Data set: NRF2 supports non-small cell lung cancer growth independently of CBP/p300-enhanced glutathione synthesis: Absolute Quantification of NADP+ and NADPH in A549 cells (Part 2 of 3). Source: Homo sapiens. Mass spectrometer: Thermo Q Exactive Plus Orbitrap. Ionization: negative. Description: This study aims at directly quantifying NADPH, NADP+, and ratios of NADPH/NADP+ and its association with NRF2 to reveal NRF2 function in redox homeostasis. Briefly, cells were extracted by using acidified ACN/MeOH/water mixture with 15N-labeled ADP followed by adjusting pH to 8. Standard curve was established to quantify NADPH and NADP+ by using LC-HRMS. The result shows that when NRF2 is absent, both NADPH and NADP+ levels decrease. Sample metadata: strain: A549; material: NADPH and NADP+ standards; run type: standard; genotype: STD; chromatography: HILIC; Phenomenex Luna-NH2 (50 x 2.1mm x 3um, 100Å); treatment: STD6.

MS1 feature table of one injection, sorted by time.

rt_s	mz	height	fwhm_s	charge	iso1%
73	119.035	4.3e4	20	-	-
73	272.958	2.9e4	4	-	-
73	406.986	5.3e4	35	-	-
74	488.989	3.5e4	6	-	-
74	636.965	3.3e4	22	-	-
74	155.947	7.0e5	5	-	-
74	286.081	4.8e4	23	-	-
74	478.975	4.3e4	10	-	-
74	436.964	3.3e4	11	-	-
74	198.955	2.8e4	15	-	-
75	331.000	5.1e4	15	-	-
75	163.040	3.3e4	42	-	-
75	172.081	4.6e5	16	-	-
75	83.025	3.5e5	26	-	-
75	425.103	4.3e4	4	-	-
75	539.323	4.1e4	13	-	-
75	314.969	6.2e4	17	-	-
75	200.953	4.7e4	12	-	-
75	248.984	2.8e4	13	-	-
76	240.945	4.8e4	15	-	-
76	509.313	4.3e4	22	-	-
76	172.082	5.3e5	3	-	-
76	76.970	2.1e5	4	-	-
76	172.074	7.0e4	10	-	-
76	201.117	5.8e4	3	-	-
76	480.286	4.0e4	20	-	-
76	354.961	3.8e4	11	-	-
76	287.151	8.6e4	19	-	-
76	214.124	2.9e4	3	-	-
76	622.949	2.8e4	12	-	-
77	200.110	3.2e4	3	-	-
77	483.297	4.7e4	18	-	-
77	454.270	3.8e4	17	-	-
78	188.963	5.7e4	10	-	-
78	392.971	4.1e4	14	-	-
78	155.962	9.5e4	14	-	-
78	176.960	5.5e4	12	-	-
78	540.946	5.4e4	13	-	-
78	608.934	3.1e4	10	-	-
78	102.957	3.0e4	13	-	-
78	229.051	2.9e4	7	-	-
79	128.981	4.4e4	13	-	-
79	196.903	2.8e4	18	-	-
79	146.962	2.8e5	8	-	-
79	219.963	9.9e4	13	-	-
79	516.984	5.8e4	16	-	-
79	502.969	4.1e4	10	-	-
79	200.129	3.1e4	3	-	-
79	504.952	2.7e4	6	-	-
79	220.960	6.5e4	12	-	-
79	396.972	6.5e4	19	-	-
79	191.035	3.5e4	23	-	-
79	114.990	3.1e4	14	-	-
80	218.963	8.5e5	15	-	-
80	113.989	8.4e4	13	-	-
80	84.991	7.6e4	17	-	-
80	158.979	1.2e5	10	-	-
80	188.981	6.3e4	8	-	-
80	173.995	4.0e4	16	-	-
80	464.959	3.8e4	14	-	-
80	444.927	3.5e4	10	-	-
80	186.113	3.3e4	27	-	-
80	298.156	3.1e4	10	-	-
80	214.146	2.9e4	11	-	-
80	257.070	2.8e5	15	1	8
80	175.959	1.4e5	10	-	-
80	458.943	6.1e4	7	-	-
80	188.980	5.3e4	8	-	-
80	382.956	4.8e4	12	-	-
80	511.292	2.6e4	5	-	-
81	76.970	1.8e5	2	-	-
81	232.966	5.4e4	17	-	-
81	248.960	3.8e4	18	-	-
81	150.003	3.7e4	10	-	-
81	498.315	3.5e4	22	-	-
81	178.949	9.1e4	11	-	-
81	278.930	6.3e4	12	-	-
81	126.997	3.8e4	9	-	-
81	176.952	3.2e4	10	-	-
81	172.082	4.5e5	5	-	-
81	157.054	7.5e4	6	-	-
81	526.930	4.0e4	8	-	-
81	316.984	3.8e4	14	-	-
81	300.953	3.7e4	12	-	-
81	332.059	3.6e4	8	-	-
81	406.950	3.0e4	8	-	-
81	413.003	2.9e4	21	-	-
81	304.914	2.7e4	8	-	-
82	333.062	7.4e5	10	-	-
82	192.965	2.2e5	15	-	-
82	242.943	2.1e5	9	-	-
82	318.930	1.4e5	8	-	-
82	156.051	4.8e4	8	-	-
82	525.308	3.6e4	22	-	-
82	135.973	3.5e4	22	-	-
82	200.110	2.9e4	5	-	-
82	398.987	2.7e4	12	-	-
82	256.959	6.2e5	12	1	7
82	76.970	2.1e5	2	-	-
82	190.976	1.2e5	15	-	-
82	152.978	9.6e4	15	-	-
82	208.065	7.6e4	13	-	-
82	190.968	7.1e4	16	-	-
82	181.992	5.9e4	24	-	-
82	172.081	4.6e5	8	-	-
82	146.962	3.1e5	4	-	-
82	118.967	1.1e5	16	-	-
82	180.973	5.3e4	11	-	-
82	240.982	3.2e4	6	-	-
83	324.947	6.9e4	7	-	-
83	344.979	3.6e4	7	-	-
83	68.996	1.8e5	37	-	-
83	338.962	1.1e5	13	-	-
83	262.976	7.0e4	13	-	-
83	149.046	3.3e4	21	-	-
83	401.049	2.9e4	9	-	-
84	60.017	5.8e5	1	-	-
84	189.975	4.4e5	15	-	-
84	126.997	5.0e4	4	-	-
84	471.297	3.9e4	15	-	-
84	288.909	3.3e4	27	-	-
84	148.008	7.2e5	91	-	-
84	332.946	2.7e5	14	1	9
84	420.966	6.1e4	10	-	-
84	272.089	3.0e4	19	-	-
84	254.997	2.8e4	17	-	-
84	135.971	1.3e6	53	-	-
84	160.977	1.0e6	27	1	4
84	60.017	8.8e5	1	-	-
84	194.989	1.7e5	19	-	-
84	60.993	4.0e4	29	-	-
84	256.910	3.9e4	22	-	-
85	76.970	2.7e5	3	-	-
85	127.006	5.4e4	3	-	-
85	129.006	9.3e4	12	-	-
85	126.997	6.8e4	4	-	-
85	414.949	6.0e4	7	-	-
85	135.030	5.3e4	9	-	-
85	210.062	3.1e4	13	-	-
85	270.975	1.1e6	9	1	7
85	155.947	6.4e5	9	-	-
85	346.961	4.1e5	7	1	10
85	352.978	2.0e5	11	-	-
85	434.981	1.1e5	16	-	-
85	155.002	9.8e4	4	-	-
85	428.964	9.5e4	6	-	-
85	276.992	9.1e4	11	-	-
85	334.066	5.5e4	9	-	-
85	105.020	5.3e4	11	-	-
85	160.008	3.6e4	10	-	-
85	210.977	3.6e4	11	-	-
86	206.980	3.3e5	59	1	8
86	73.030	2.9e5	3	-	-
86	166.994	2.3e5	27	-	-
86	137.036	7.3e4	10	-	-
86	472.958	7.0e4	22	-	-
86	164.970	3.0e4	26	-	-
86	187.010	3.8e5	69	1	14
86	205.983	3.5e4	8	-	-
86	300.965	2.9e4	5	-	-
86	336.898	2.9e4	24	-	-
87	172.110	5.1e4	16	-	-
87	513.307	3.6e4	17	-	-
87	415.065	2.7e4	10	-	-
87	142.975	7.5e4	11	-	-
87	141.008	7.5e4	9	-	-
87	142.020	1.3e6	3	-	-
87	510.967	4.1e4	12	-	-
87	185.972	2.8e4	6	-	-
88	286.995	3.2e4	14	-	-
88	250.145	2.6e4	2	-	-
88	209.004	5.1e5	9	1	11
88	157.054	7.7e4	7	-	-
88	523.328	5.8e4	17	-	-
88	373.011	5.0e4	9	-	-
88	219.175	3.4e4	4	-	-
88	236.166	3.0e4	8	-	-
88	600.970	2.7e4	6	-	-
88	76.970	2.9e5	3	-	-
88	284.268	1.8e5	36	-	-
88	448.997	1.7e5	12	-	-
88	141.010	1.1e5	6	-	-
88	154.954	4.2e4	4	-	-
88	125.043	3.4e4	9	-	-
88	368.977	3.1e4	17	-	-
89	112.986	1.1e6	4	-	-
89	141.011	2.6e5	5	-	-
89	227.201	9.5e4	11	-	-
89	492.991	3.9e4	25	-	-
89	94.981	8.8e5	20	-	-
89	155.002	1.7e5	4	-	-
89	165.041	8.0e4	8	-	-
89	199.007	4.3e4	34	-	-
89	141.006	3.7e4	4	-	-
89	301.238	2.9e4	22	-	-
89	241.171	2.7e4	4	-	-
89	410.988	7.0e4	21	-	-
89	324.983	3.7e4	17	-	-
90	154.943	4.8e4	3	-	-
90	207.030	4.2e4	21	-	-
90	61.021	6.4e4	6	-	-
90	554.961	6.3e4	14	-	-
90	93.035	3.2e4	17	-	-
90	213.150	2.9e4	7	-	-
90	254.091	2.6e4	4	-	-
90	283.264	8.8e5	32	-	-
90	73.030	4.3e5	4	-	-
90	291.008	1.4e5	9	-	-
90	149.011	3.8e4	32	-	-
90	613.003	2.8e4	11	-	-
91	124.002	2.0e5	10	-	-
91	105.046	1.4e5	14	-	-
91	285.994	1.3e5	12	-	-
91	531.000	7.7e4	7	-	-
91	216.980	3.8e4	4	-	-
91	608.970	2.7e4	6	-	-
91	255.233	9.0e5	42	-	-
91	281.249	7.6e4	10	-	-
91	172.065	5.8e4	3	-	-
91	172.109	5.3e4	3	-	-
91	217.033	5.1e4	11	-	-
91	216.971	4.6e4	6	-	-
91	141.000	4.5e4	5	-	-
91	141.033	4.1e4	10	-	-
91	329.270	3.7e4	9	-	-
91	200.953	3.0e4	3	-	-
91	450.000	2.9e4	7	-	-
91	101.061	2.7e4	2	-	-
91	155.947	7.4e5	4	-	-
91	172.081	3.6e5	8	-	-
91	366.994	3.3e5	13	1	14
91	195.051	1.7e5	9	-	-
91	443.983	3.4e4	11	-	-
91	527.323	3.3e4	20	-	-
91	627.019	3.2e4	5	-	-
91	158.989	3.0e4	7	-	-
91	516.984	3.0e4	4	-	-
91	269.248	3.0e4	7	-	-
91	383.014	2.9e4	4	-	-
91	525.344	2.9e4	5	-	-
92	132.982	8.8e5	9	-	-
92	73.030	4.1e5	2	-	-
92	96.976	1.2e5	16	-	-
92	236.105	4.8e4	49	-	-
92	559.952	2.9e4	3	-	-
92	149.061	2.7e4	3	-	-
92	157.994	2.7e4	3	-	-
92	141.023	2.8e5	10	-	-
92	494.302	3.9e4	10	-	-
92	78.966	3.6e4	10	-	-
92	193.035	2.7e4	6	-	-
92	141.022	2.0e5	11	-	-
92	199.171	9.9e4	42	-	-
92	141.028	4.2e4	8	-	-
93	141.012	3.1e5	13	-	-
93	172.074	6.2e4	7	-	-
93	172.105	5.1e4	9	-	-
93	154.940	4.8e4	3	-	-
93	137.025	2.8e4	35	-	-
93	108.007	2.6e4	5	-	-
93	94.981	8.6e5	2	-	-
93	76.970	3.4e5	3	-	-
93	155.002	1.6e5	3	-	-
93	256.236	1.5e5	42	-	-
93	157.054	6.6e4	6	-	-
93	318.966	4.8e4	15	-	-
93	127.006	4.7e4	2	-	-
93	241.217	3.3e4	25	-	-
93	172.066	3.1e4	4	-	-
93	216.976	3.0e4	7	-	-
93	194.082	2.7e4	8	-	-
93	122.023	4.0e4	20	-	-
93	225.024	2.8e4	5	-	-
93	217.050	2.7e4	6	-	-
94	172.070	5.1e4	5	-	-
94	248.080	3.2e4	6	-	-
94	185.118	2.6e4	6	-	-
94	237.150	2.6e4	3	-	-
94	328.985	9.0e4	21	-	-
94	203.001	3.8e4	5	-	-
94	450.980	2.8e4	6	-	-
94	223.001	2.8e4	6	-	-
94	219.175	2.8e4	6	-	-
94	94.981	8.2e5	5	-	-
94	76.970	3.0e5	1	-	-
94	650.980	5.1e4	19	-	-
94	400.969	4.2e4	15	-	-
94	286.974	3.8e4	9	-	-
94	526.966	2.7e4	4	-	-
95	132.982	1.0e6	3	-	-
95	578.992	5.0e4	3	-	-
95	143.108	3.7e4	26	-	-
95	240.965	3.3e4	6	-	-
95	486.974	1.2e5	24	1	14
95	150.983	8.1e4	7	-	-
95	482.973	5.0e4	16	-	-
95	290.971	4.4e4	9	-	-
95	322.967	3.3e4	13	-	-
95	217.029	2.9e4	2	-	-
95	160.008	2.9e4	15	-	-
96	183.993	8.0e5	9	-	-
96	155.947	6.7e5	3	-	-
96	73.030	4.5e5	4	-	-
96	265.996	1.0e5	10	-	-
96	202.978	7.8e4	10	-	-
96	258.921	6.3e4	10	-	-
96	503.005	6.1e4	13	-	-
96	229.050	6.1e4	7	-	-
96	630.947	4.9e4	19	-	-
96	174.985	4.4e4	4	-	-
96	236.166	2.8e4	11	-	-
96	99.007	5.0e5	13	1	4
97	181.010	8.7e5	16	-	-
97	141.982	1.0e5	8	-	-
97	168.016	7.5e4	8	-	-
97	345.016	6.7e4	20	-	-
97	204.971	5.7e4	11	-	-
97	332.982	2.1e5	12	-	-
97	246.981	1.5e5	12	-	-
97	184.996	4.9e4	8	-	-
97	276.931	4.1e4	6	-	-
97	202.030	3.8e4	5	-	-
97	164.970	3.1e4	5	-	-
97	577.949	2.6e4	6	-	-
98	273.883	3.5e4	10	-	-
98	132.982	1.1e6	2	-	-
98	198.954	4.1e4	6	-	-
98	196.903	2.7e4	10	-	-
98	186.113	2.7e4	3	-	-
99	568.977	8.4e4	18	-	-
99	427.018	4.0e4	28	-	-
99	299.014	3.7e4	2	-	-
99	76.970	3.3e5	2	-	-
99	338.999	1.5e5	17	-	-
99	155.002	1.4e5	1	-	-
99	156.064	3.5e4	4	-	-
99	172.950	3.3e4	4	-	-
100	94.981	8.8e5	6	-	-
100	256.996	2.9e5	12	1	6
100	76.970	2.8e5	2	-	-
100	61.021	1.0e5	4	-	-
100	215.994	3.7e4	4	-	-
100	96.978	3.1e4	15	-	-
100	142.020	1.3e6	6	-	-
101	73.030	4.8e5	4	-	-
101	182.013	4.2e4	15	-	-
101	202.996	7.1e4	40	-	-
101	154.954	5.3e4	8	-	-
101	171.139	3.6e4	44	-	-
102	157.054	6.7e4	7	-	-
102	387.026	5.5e4	27	-	-
102	156.050	3.8e4	8	-	-
102	250.145	3.4e4	4	-	-
102	84.951	3.3e4	32	-	-
102	662.909	3.1e4	4	-	-
102	172.081	3.3e5	7	-	-
102	480.957	4.5e4	17	-	-
102	200.110	2.8e4	4	-	-
103	76.970	3.4e5	2	-	-
103	118.030	3.5e4	11	-	-
103	216.978	5.0e4	10	-	-
103	404.970	4.5e4	15	-	-
103	172.096	3.1e5	40	-	-
103	421.002	1.3e5	35	-	-
103	662.103	8.3e4	7	-	-
103	556.943	3.8e4	2	-	-
103	158.064	3.4e4	4	-	-
103	216.973	3.4e4	5	-	-
103	802.952	3.3e4	3	-	-
103	525.308	2.9e4	6	-	-
104	172.081	3.4e5	8	-	-
104	175.043	1.3e6	32	-	-
104	73.030	4.8e5	2	1	5
104	112.986	4.1e5	18	-	-
104	141.012	3.3e5	6	-	-
104	193.054	1.2e5	19	-	-
104	126.997	4.7e4	4	-	-
104	627.019	4.6e4	13	-	-
104	622.005	4.4e4	13	-	-
104	261.186	3.7e4	20	-	-
104	187.018	3.5e4	13	-	-
104	469.029	3.4e4	15	-	-
104	157.087	3.2e4	35	-	-
104	85.030	2.9e4	8	-	-
104	696.988	2.9e4	6	-	-
104	435.275	2.8e4	12	-	-
104	144.025	2.7e4	7	-	-
104	559.952	3.4e4	3	-	-
104	615.942	3.4e4	8	-	-
104	213.150	2.8e4	4	-	-
105	172.101	7.4e4	6	-	-
105	726.966	4.6e4	16	-	-
105	133.992	4.1e4	28	-	-
105	600.970	3.2e4	6	-	-
105	155.947	7.5e5	7	-	-
105	76.970	3.4e5	2	-	-
105	216.979	4.8e4	5	-	-
105	352.929	4.1e4	3	-	-
105	527.323	3.6e4	23	-	-
105	138.988	3.0e4	6	-	-
